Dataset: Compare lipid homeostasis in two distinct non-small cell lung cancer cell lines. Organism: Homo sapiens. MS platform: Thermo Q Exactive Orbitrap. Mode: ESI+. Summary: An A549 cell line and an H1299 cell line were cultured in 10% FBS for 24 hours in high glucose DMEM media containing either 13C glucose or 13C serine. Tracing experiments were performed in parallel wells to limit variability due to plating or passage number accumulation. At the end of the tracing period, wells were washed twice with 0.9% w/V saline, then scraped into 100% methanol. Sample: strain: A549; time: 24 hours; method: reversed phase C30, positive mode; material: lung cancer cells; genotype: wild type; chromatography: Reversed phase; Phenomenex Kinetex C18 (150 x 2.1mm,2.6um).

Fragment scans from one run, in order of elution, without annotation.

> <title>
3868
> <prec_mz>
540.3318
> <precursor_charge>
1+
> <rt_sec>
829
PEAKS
(345.1447) 99
(250.9274) 100
(68.0622) 74
(59.9605) 76
END

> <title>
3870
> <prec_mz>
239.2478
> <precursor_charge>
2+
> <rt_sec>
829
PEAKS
(239.2480) 100
(174.3463) 3
(162.7042) 3
(158.8938) 3
(157.1697) 10
(89.0595) 9
(74.3968) 3
(70.1980) 3
(70.1019) 3
(52.8537) 3
END

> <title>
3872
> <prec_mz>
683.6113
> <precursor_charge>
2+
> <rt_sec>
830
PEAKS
(647.6349) 100
(401.3521) 12
(384.3261) 32
(383.3899) 66
(382.3867) 89
(381.3833) 46
(366.3642) 18
(365.3601) 23
(101.1153) 17
(100.1120) 64
END

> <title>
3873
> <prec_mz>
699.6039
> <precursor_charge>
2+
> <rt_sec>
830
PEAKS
(663.5726) 21
(417.3473) 36
(401.3502) 35
(400.3206) 24
(399.3374) 24
(384.3258) 100
(382.3114) 40
(131.0855) 26
(122.0963) 30
(105.0698) 93
END

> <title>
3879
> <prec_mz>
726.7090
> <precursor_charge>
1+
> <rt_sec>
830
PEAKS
(646.6298) 5
(645.6291) 67
(382.3847) 2
(381.3836) 100
(379.0125) 2
(364.3566) 21
(117.1384) 5
(100.1120) 38
(91.9912) 2
(83.0856) 3
END

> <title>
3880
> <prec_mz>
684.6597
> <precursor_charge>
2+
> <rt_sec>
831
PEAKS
(648.6371) 100
(385.3296) 55
(384.3934) 37
(384.3255) 37
(383.3900) 72
(382.3873) 72
(381.3815) 27
(366.3634) 22
(105.0699) 19
(100.1120) 73
END

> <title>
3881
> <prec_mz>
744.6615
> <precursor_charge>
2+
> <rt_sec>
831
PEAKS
(681.5859) 23
(663.5763) 17
(417.3449) 36
(401.3533) 58
(400.3213) 29
(399.3347) 42
(386.3403) 18
(384.3250) 100
(382.3098) 36
(105.0699) 90
END

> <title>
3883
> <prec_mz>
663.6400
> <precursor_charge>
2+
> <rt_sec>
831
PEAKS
(645.6307) 44
(495.2672) 20
(381.3844) 100
(364.3546) 36
(315.4938) 15
(265.0487) 15
(225.5055) 14
(144.2502) 14
(117.1384) 17
(100.1121) 60
END

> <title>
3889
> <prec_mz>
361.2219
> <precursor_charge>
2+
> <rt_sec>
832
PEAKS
(225.6790) 4
(185.0810) 41
(157.0133) 10
(139.0034) 4
(129.0182) 100
(94.8743) 3
(89.4878) 4
(59.3423) 3
(57.0703) 3
(52.7655) 3
END

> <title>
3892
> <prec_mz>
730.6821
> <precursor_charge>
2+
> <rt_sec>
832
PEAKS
(667.6096) 7
(403.3674) 25
(401.3523) 26
(386.3412) 100
(385.3293) 5
(384.3259) 54
(355.2975) 6
(131.0856) 12
(117.0696) 8
(105.0699) 39
END

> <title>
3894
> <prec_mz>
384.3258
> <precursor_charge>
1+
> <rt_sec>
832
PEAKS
(384.3252) 100
(273.1544) 85
(204.0768) 69
(73.0286) 70
(59.0493) 86
(57.0701) 95
END

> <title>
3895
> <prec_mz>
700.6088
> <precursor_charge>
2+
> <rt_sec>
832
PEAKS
(732.8961) 33
(591.1276) 33
(403.6247) 39
(401.3521) 42
(385.3287) 80
(384.3263) 95
(382.3097) 34
(293.6898) 33
(105.0699) 100
(77.4942) 35
END

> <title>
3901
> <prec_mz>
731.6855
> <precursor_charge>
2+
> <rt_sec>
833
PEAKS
(699.0363) 18
(404.3719) 32
(403.3670) 26
(402.3557) 36
(401.3527) 25
(387.3450) 100
(386.3409) 98
(385.3287) 69
(384.3256) 55
(105.0698) 77
END

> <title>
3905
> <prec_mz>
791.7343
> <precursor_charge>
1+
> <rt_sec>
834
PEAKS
(783.1094) 3
(286.9069) 2
(286.1609) 3
(193.7725) 2
(133.0085) 2
(111.0916) 100
END

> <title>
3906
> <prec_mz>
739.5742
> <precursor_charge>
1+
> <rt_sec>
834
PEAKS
(739.5760) 100
(354.0752) 18
(146.2080) 20
(60.6897) 16
(60.3183) 14
(59.0605) 37
(57.2268) 14
(54.7208) 13
END

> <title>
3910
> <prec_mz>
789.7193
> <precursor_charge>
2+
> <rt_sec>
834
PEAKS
(464.7029) 18
(401.3515) 19
(384.3245) 33
(252.3928) 16
(213.9788) 17
(167.9951) 17
(145.7879) 16
(121.0501) 16
(89.1073) 97
(72.0808) 100
END

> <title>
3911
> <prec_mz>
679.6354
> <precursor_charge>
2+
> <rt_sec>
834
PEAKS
(661.6207) 45
(643.6112) 28
(397.3774) 67
(381.3844) 91
(379.3680) 70
(174.4190) 23
(123.9885) 22
(121.2714) 29
(100.1121) 100
(91.0826) 22
END

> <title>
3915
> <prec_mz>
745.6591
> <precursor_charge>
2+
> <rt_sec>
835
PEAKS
(665.5959) 24
(401.3529) 56
(385.3274) 13
(384.3254) 100
(355.2982) 8
(131.0856) 13
(122.0969) 9
(117.0693) 9
(105.0698) 31
(91.9978) 13
END

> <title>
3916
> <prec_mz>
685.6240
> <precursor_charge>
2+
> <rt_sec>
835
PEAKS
(403.3662) 13
(401.3517) 16
(386.3408) 100
(385.3284) 7
(384.3257) 56
(383.3893) 9
(355.2995) 10
(131.0856) 17
(117.0698) 9
(105.0698) 56
END

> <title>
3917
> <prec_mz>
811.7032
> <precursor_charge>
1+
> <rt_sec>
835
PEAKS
(764.4381) 2
(380.8215) 3
(173.7973) 2
(111.0915) 100
END

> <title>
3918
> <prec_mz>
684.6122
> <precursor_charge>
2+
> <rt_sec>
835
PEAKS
(648.6384) 100
(402.3557) 27
(385.3289) 54
(384.3934) 32
(384.3250) 52
(383.3912) 67
(382.3861) 69
(381.3828) 24
(365.3595) 25
(100.1121) 75
END

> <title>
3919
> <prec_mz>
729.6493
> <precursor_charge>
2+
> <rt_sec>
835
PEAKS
(429.3851) 25
(412.3579) 72
(401.3512) 36
(384.3261) 100
(355.3008) 18
(145.1010) 17
(131.0857) 32
(117.0699) 25
(105.0699) 48
(91.9918) 22
END

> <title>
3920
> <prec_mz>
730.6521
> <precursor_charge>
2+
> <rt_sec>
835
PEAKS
(667.6094) 8
(413.3590) 7
(403.3684) 20
(401.3529) 24
(386.3412) 100
(384.3248) 60
(355.2993) 7
(131.0854) 10
(117.0699) 9
(105.0698) 40
END

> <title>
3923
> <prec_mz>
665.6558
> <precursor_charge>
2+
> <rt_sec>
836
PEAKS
(647.6415) 52
(384.3263) 100
(383.3983) 72
(381.3832) 88
(364.3572) 25
(355.2958) 15
(117.1386) 19
(117.0699) 22
(105.0698) 38
(100.1120) 67
END

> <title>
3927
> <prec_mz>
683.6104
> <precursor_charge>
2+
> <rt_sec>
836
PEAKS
(647.6346) 100
(384.3249) 36
(383.3895) 69
(382.3864) 99
(381.3830) 41
(366.3636) 14
(365.3597) 27
(364.3566) 12
(101.1152) 20
(100.1119) 65
END

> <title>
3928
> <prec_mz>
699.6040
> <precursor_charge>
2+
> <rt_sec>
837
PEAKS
(417.3472) 37
(401.3498) 44
(400.3192) 26
(399.3355) 39
(384.3251) 100
(382.3102) 35
(355.3005) 18
(145.1013) 12
(131.0854) 23
(105.0698) 67
END

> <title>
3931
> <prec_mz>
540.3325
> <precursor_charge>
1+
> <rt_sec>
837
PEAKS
(367.4103) 100
(362.0934) 97
(330.0196) 99
(160.0211) 84
(103.8622) 82
(102.8655) 78
(91.0529) 84
END

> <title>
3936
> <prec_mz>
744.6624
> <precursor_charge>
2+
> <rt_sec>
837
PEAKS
(681.5930) 16
(663.5801) 21
(417.3461) 36
(401.3522) 53
(400.3200) 27
(399.3368) 29
(384.3261) 100
(382.3092) 30
(131.0855) 25
(105.0699) 58
END

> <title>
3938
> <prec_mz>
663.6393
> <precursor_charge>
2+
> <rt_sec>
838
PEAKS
(645.6246) 31
(629.4506) 14
(495.2635) 16
(381.3842) 100
(364.3560) 35
(345.8985) 12
(231.9554) 13
(120.9808) 12
(100.1116) 59
(62.7009) 11
END

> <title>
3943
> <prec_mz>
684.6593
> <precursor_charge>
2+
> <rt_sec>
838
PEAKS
(648.6381) 100
(385.3293) 55
(384.3934) 38
(384.3257) 49
(383.3907) 87
(382.3869) 79
(381.3822) 28
(131.0857) 28
(105.0701) 30
(100.1119) 68
END

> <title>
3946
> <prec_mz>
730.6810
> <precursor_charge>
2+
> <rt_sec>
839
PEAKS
(413.3608) 8
(403.3687) 25
(401.3523) 35
(386.3411) 100
(385.3285) 9
(384.3256) 68
(355.3001) 12
(131.0851) 14
(117.0698) 9
(105.0698) 43
END

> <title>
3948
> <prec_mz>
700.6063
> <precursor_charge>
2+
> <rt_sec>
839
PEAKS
(653.3666) 31
(417.3466) 44
(402.3542) 44
(399.3358) 35
(385.3281) 84
(384.3254) 84
(383.3135) 42
(251.4865) 31
(117.0700) 35
(105.0698) 100
END

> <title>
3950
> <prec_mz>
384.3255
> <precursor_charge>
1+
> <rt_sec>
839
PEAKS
(121.0643) 69
(103.0753) 100
(73.0280) 82
(59.0495) 61
(57.0702) 68
END

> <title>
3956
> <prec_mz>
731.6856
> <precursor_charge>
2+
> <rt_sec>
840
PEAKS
(404.3697) 27
(403.3668) 23
(402.3543) 34
(401.3503) 17
(387.3454) 100
(386.3411) 71
(385.3294) 61
(384.3228) 40
(131.0852) 22
(105.0697) 46
END

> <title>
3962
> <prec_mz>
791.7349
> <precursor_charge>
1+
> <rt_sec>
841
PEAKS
(707.7509) 2
(564.8964) 2
(419.8842) 2
(396.2417) 2
(366.8253) 2
(354.8550) 3
(111.0916) 100
(91.9979) 4
END

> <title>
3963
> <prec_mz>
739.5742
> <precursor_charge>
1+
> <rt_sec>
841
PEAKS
(739.5751) 100
(705.1110) 27
(465.2430) 28
(329.7334) 27
(302.7468) 26
(146.0770) 30
(140.8161) 26
(126.8528) 24
(59.0605) 63
(59.0490) 28
END

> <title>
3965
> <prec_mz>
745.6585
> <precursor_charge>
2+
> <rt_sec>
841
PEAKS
(665.5987) 14
(401.3542) 60
(399.3347) 8
(385.3291) 16
(384.3257) 100
(355.3005) 17
(145.1013) 8
(131.0853) 19
(117.0698) 13
(105.0699) 25
END

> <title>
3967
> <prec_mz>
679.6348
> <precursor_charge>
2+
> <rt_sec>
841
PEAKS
(661.6191) 32
(643.6103) 43
(397.3766) 51
(381.3830) 100
(379.3692) 51
(362.3427) 21
(356.5602) 20
(117.1394) 20
(100.1116) 95
(91.7079) 20
END

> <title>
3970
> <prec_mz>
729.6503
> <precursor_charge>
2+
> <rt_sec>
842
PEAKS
(429.3828) 42
(412.3568) 93
(401.3524) 49
(384.3254) 100
(383.3295) 14
(355.2993) 13
(145.1011) 14
(131.0854) 37
(117.0699) 37
(105.0698) 47
END

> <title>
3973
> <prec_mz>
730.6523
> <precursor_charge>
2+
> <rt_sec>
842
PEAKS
(413.3583) 13
(403.3671) 22
(401.3520) 27
(386.3414) 100
(385.3264) 15
(384.3258) 64
(355.2995) 9
(131.0855) 14
(117.0698) 11
(105.0699) 42
END

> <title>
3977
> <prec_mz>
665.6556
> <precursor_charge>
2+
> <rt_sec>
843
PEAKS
(647.6460) 76
(384.3238) 73
(383.3994) 100
(381.3844) 77
(145.1011) 18
(131.0855) 25
(117.1385) 20
(117.0704) 21
(105.0699) 38
(100.1120) 97
END

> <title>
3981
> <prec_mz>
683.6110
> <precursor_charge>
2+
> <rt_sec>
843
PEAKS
(647.6349) 100
(384.3261) 32
(383.3898) 64
(382.3867) 100
(381.3839) 46
(366.3640) 13
(365.3604) 22
(364.3551) 13
(101.1153) 20
(100.1120) 63
END

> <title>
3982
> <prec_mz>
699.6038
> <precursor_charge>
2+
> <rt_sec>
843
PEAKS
(417.3456) 26
(401.3510) 20
(400.3188) 16
(399.3369) 35
(384.3252) 100
(382.3075) 24
(355.2982) 19
(131.0856) 34
(117.0698) 17
(105.0699) 72
END

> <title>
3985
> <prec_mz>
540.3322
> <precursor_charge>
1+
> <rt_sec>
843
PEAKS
(508.2744) 79
(487.0539) 78
(281.9603) 76
(247.3080) 72
(178.9672) 73
(121.1583) 78
(109.1099) 71
(103.1319) 100
(91.9918) 90
END

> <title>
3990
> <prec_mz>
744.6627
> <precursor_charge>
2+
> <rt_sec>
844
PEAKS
(663.5782) 18
(417.3459) 30
(401.3523) 39
(400.3210) 16
(399.3359) 32
(384.3264) 100
(382.3107) 34
(355.2973) 21
(131.0860) 20
(105.0698) 56
END

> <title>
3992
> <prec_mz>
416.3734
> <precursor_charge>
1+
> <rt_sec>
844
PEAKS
(261.9174) 100
(239.1671) 84
(112.0463) 76
(109.0441) 78
(68.9901) 75
(66.8831) 78
END

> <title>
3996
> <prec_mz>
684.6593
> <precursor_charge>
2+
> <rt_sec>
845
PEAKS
(648.6371) 100
(385.3285) 76
(384.3925) 36
(384.3264) 49
(383.3895) 80
(382.3866) 71
(381.3824) 25
(117.0697) 23
(105.0698) 28
(100.1118) 55
END

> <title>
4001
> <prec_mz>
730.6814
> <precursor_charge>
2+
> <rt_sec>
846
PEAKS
(413.3595) 9
(403.3679) 24
(401.3525) 31
(386.3413) 100
(385.3316) 12
(384.3257) 59
(355.2996) 10
(131.0854) 16
(117.0695) 12
(105.0698) 43
END

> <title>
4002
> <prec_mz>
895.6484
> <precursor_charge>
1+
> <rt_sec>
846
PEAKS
(388.0605) 6
(384.3235) 8
(195.0359) 100
(116.9678) 40
(112.0723) 5
(110.9369) 5
(63.9575) 4
END

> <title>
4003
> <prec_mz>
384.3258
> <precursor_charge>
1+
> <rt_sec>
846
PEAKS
(384.3260) 100
(272.1924) 57
(154.0086) 56
(134.9124) 69
(126.8742) 57
(121.0631) 55
(73.0284) 61
(69.9102) 53
(59.0493) 99
(57.0700) 63
END

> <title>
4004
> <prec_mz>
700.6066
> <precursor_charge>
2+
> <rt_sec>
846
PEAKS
(401.3534) 31
(385.3762) 25
(385.3295) 72
(384.3254) 91
(216.3353) 24
(173.7408) 24
(131.0858) 31
(122.0963) 43
(117.0697) 34
(105.0698) 100
END

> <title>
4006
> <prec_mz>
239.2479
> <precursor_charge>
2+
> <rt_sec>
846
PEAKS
(239.2478) 100
(229.7934) 3
(157.1696) 13
(144.1049) 3
(97.4808) 3
(89.0593) 6
(85.3991) 3
(59.5317) 2
(58.6596) 2
(57.8709) 3
END

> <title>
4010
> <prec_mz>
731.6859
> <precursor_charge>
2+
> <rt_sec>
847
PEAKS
(404.3716) 15
(403.3680) 18
(402.3540) 23
(401.3531) 22
(387.3438) 100
(386.3420) 75
(385.3289) 55
(384.3278) 41
(131.0856) 17
(105.0699) 58
END

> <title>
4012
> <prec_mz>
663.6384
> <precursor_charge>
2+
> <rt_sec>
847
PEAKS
(648.4764) 19
(645.6249) 25
(506.0085) 13
(484.1985) 13
(383.1367) 18
(381.3851) 100
(364.3566) 23
(323.0036) 13
(120.2767) 13
(100.1121) 66
END

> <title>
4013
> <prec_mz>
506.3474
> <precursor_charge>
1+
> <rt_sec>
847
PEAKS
(488.2360) 98
(395.6795) 100
(362.1859) 79
(354.8610) 87
(340.1379) 85
(279.1291) 95
(203.8480) 88
(195.7819) 92
END

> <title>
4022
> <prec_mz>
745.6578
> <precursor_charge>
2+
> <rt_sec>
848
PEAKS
(665.5966) 23
(401.3523) 67
(385.3275) 9
(384.3256) 100
(383.3146) 5
(355.2986) 13
(131.0855) 15
(122.0964) 6
(117.0698) 10
(105.0698) 20
END

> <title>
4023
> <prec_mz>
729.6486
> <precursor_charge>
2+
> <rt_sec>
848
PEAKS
(429.3823) 25
(412.3554) 65
(401.3523) 37
(385.3308) 19
(384.3248) 100
(251.5671) 14
(131.0854) 34
(117.0698) 27
(105.0697) 48
(91.9921) 16
END

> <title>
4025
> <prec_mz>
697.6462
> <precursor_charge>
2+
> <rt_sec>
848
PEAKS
(661.6288) 36
(643.6030) 36
(618.1595) 19
(581.1159) 21
(397.3776) 55
(381.3839) 90
(364.3558) 31
(361.2588) 19
(208.4083) 18
(100.1120) 100
END

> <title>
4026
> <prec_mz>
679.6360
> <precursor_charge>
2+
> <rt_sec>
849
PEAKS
(661.6337) 44
(643.6145) 54
(599.6302) 25
(466.6359) 27
(434.0028) 23
(397.3788) 75
(381.3830) 100
(379.3678) 39
(100.1120) 88
(59.0494) 24
END

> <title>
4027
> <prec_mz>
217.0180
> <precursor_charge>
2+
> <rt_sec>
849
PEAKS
(217.0177) 64
(118.6260) 25
(101.0321) 24
(80.9477) 100
(74.3293) 21
(56.2745) 19
(55.3702) 20
(53.7004) 18
(50.7792) 19
END
